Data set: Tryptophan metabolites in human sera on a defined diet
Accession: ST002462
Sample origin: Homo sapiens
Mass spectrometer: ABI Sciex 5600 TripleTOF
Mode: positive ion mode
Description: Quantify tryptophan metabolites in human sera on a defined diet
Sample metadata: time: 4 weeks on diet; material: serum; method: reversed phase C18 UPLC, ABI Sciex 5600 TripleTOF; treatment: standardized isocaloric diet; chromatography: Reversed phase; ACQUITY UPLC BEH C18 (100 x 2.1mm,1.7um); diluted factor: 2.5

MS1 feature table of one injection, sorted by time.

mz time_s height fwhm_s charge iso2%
83.002 1185 3.7e1 14 - -
118.095 1187 7.1e2 9 - -
159.979 1187 6.9e2 9 - -
293.886 1187 5.0e2 11 - -
131.940 1187 4.2e2 9 - -
194.137 1187 4.0e2 18 - -
132.015 1187 3.3e2 11 - -
126.982 1187 3.3e2 16 - -
91.510 1187 2.1e2 18 - -
145.048 1187 1.7e2 14 - -
129.981 1187 8.2e1 18 - -
155.017 1189 3.6e1 30 - -
138.069 1189 2.7e1 16 - -
167.123 1191 2.0e2 18 - -
192.960 1191 1.9e2 11 - -
355.149 1191 1.5e2 14 - -
111.970 1191 1.1e2 7 - -
236.196 1191 1.0e2 11 - -
213.944 1191 6.5e1 16 - -
